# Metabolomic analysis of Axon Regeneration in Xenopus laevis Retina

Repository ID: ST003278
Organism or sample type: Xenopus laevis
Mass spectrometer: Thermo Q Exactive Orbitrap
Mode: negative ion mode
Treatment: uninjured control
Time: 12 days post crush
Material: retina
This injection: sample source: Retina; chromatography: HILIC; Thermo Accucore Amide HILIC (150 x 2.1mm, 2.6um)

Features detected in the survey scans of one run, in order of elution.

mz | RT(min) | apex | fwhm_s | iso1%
177.8647 | 4.62 | 4.0e3 | 10 | -
239.7602 | 4.62 | 3.8e3 | 4 | -
345.1835 | 4.62 | 3.6e3 | 15 | -
221.8416 | 4.62 | 3.1e3 | 6 | -
167.8357 | 4.63 | 4.2e3 | 17 | -
186.1030 | 4.70 | 3.2e4 | 14 | -
173.0843 | 4.70 | 1.4e4 | 10 | -
197.7977 | 4.70 | 7.9e3 | 10 | -
195.7987 | 4.70 | 3.8e3 | 12 | -
499.7233 | 4.72 | 5.1e4 | 25 | -
166.8323 | 4.72 | 4.7e4 | 5 | -
170.8701 | 4.72 | 4.3e4 | 4 | -
190.9278 | 4.72 | 3.6e4 | 5 | -
180.8990 | 4.72 | 3.4e4 | 12 | -
223.8492 | 4.72 | 3.3e4 | 9 | -
172.8671 | 4.72 | 2.6e4 | 22 | -
179.9021 | 4.72 | 2.5e4 | 12 | -
138.8591 | 4.72 | 2.2e4 | 9 | -
163.8461 | 4.72 | 2.0e4 | 10 | -
161.8490 | 4.72 | 1.9e4 | 9 | -
174.9553 | 4.72 | 1.4e4 | 29 | -
164.9265 | 4.72 | 1.3e4 | 8 | -
148.9488 | 4.72 | 1.3e4 | 9 | -
182.8960 | 4.72 | 1.2e4 | 12 | -
137.0081 | 4.72 | 9.9e3 | 8 | -
181.8992 | 4.72 | 8.5e3 | 12 | -
208.8367 | 4.72 | 8.3e3 | 9 | -
156.0557 | 4.72 | 6.6e3 | 13 | -
125.8718 | 4.72 | 6.6e3 | 10 | -
150.9460 | 4.72 | 6.1e3 | 8 | -
165.8432 | 4.72 | 5.8e3 | 16 | -
145.9407 | 4.72 | 5.4e3 | 10 | -
140.9171 | 4.72 | 4.8e3 | 9 | -
241.7578 | 4.72 | 4.6e3 | 14 | -
154.8976 | 4.72 | 4.5e3 | 13 | -
184.8858 | 4.72 | 4.0e3 | 23 | -
201.8064 | 4.72 | 3.8e3 | 4 | -
192.9283 | 4.72 | 3.6e3 | 16 | -
195.8151 | 4.74 | 3.6e4 | 10 | -
169.8732 | 4.74 | 2.3e4 | 12 | -
180.9723 | 4.74 | 2.0e4 | 4 | -
92.9267 | 4.74 | 2.0e4 | 5 | -
199.8005 | 4.74 | 1.8e4 | 9 | -
124.9903 | 4.74 | 6.2e3 | 12 | -
199.7751 | 4.74 | 5.3e3 | 12 | -
204.9435 | 4.74 | 5.2e3 | 13 | -
116.0028 | 4.74 | 4.5e3 | 17 | -
260.8159 | 4.74 | 4.4e3 | 18 | -
87.7199 | 4.74 | 3.7e3 | 12 | -
493.7330 | 4.74 | 3.4e3 | 26 | -
197.8036 | 4.76 | 5.0e4 | 18 | -
102.9556 | 4.76 | 1.9e4 | 5 | -
503.7174 | 4.76 | 1.4e4 | 9 | -
105.0181 | 4.76 | 1.4e4 | 8 | -
94.9238 | 4.76 | 1.2e4 | 7 | -
456.6736 | 4.76 | 4.8e3 | 21 | -
505.7144 | 4.76 | 4.1e3 | 9 | -
789.4471 | 4.76 | 3.2e3 | 14 | -
72.9418 | 4.76 | 3.2e3 | 15 | -
497.7263 | 4.77 | 5.3e4 | 25 | -
197.8027 | 4.77 | 5.3e4 | 28 | -
166.8328 | 4.77 | 4.3e4 | 5 | -
199.7996 | 4.77 | 2.0e4 | 16 | -
248.9604 | 4.77 | 1.9e4 | 12 | -
495.7293 | 4.77 | 1.9e4 | 24 | -
171.8702 | 4.77 | 1.4e4 | 21 | -
165.8356 | 4.77 | 1.1e4 | 25 | -
316.9480 | 4.77 | 1.1e4 | 8 | -
256.8219 | 4.77 | 1.0e4 | 12 | -
126.8799 | 4.77 | 9.4e3 | 13 | -
261.8132 | 4.77 | 7.9e3 | 9 | -
138.9200 | 4.77 | 7.3e3 | 10 | -
170.9435 | 4.77 | 6.9e3 | 15 | -
136.9088 | 4.77 | 6.6e3 | 16 | -
108.9008 | 4.77 | 6.0e3 | 13 | -
384.9358 | 4.77 | 5.1e3 | 10 | -
238.9316 | 4.77 | 4.9e3 | 13 | -
500.7256 | 4.77 | 4.3e3 | 20 | -
127.0002 | 4.77 | 4.3e3 | 12 | -
87.7165 | 4.77 | 4.2e3 | 9 | -
225.8462 | 4.77 | 4.1e3 | 8 | -
135.9119 | 4.77 | 3.7e3 | 15 | -
110.8978 | 4.77 | 3.5e3 | 19 | -
127.8688 | 4.77 | 3.4e3 | 22 | -
129.9748 | 4.77 | 3.3e3 | 14 | -
306.9194 | 4.77 | 3.3e3 | 8 | -
450.6828 | 4.77 | 3.2e3 | 14 | -
199.8798 | 4.77 | 3.2e3 | 10 | -
443.6784 | 4.79 | 4.1e4 | 22 | -
413.6500 | 4.79 | 3.0e4 | 22 | -
437.6874 | 4.79 | 3.0e4 | 19 | -
469.7125 | 4.79 | 2.9e4 | 19 | -
411.6530 | 4.79 | 2.9e4 | 21 | -
467.7155 | 4.79 | 2.5e4 | 21 | -
415.6471 | 4.79 | 2.3e4 | 20 | -
471.7096 | 4.79 | 2.0e4 | 20 | -
445.6754 | 4.79 | 1.8e4 | 19 | -
162.8355 | 4.79 | 1.3e4 | 9 | -
187.8604 | 4.79 | 1.3e4 | 22 | -
417.6441 | 4.79 | 1.0e4 | 20 | -
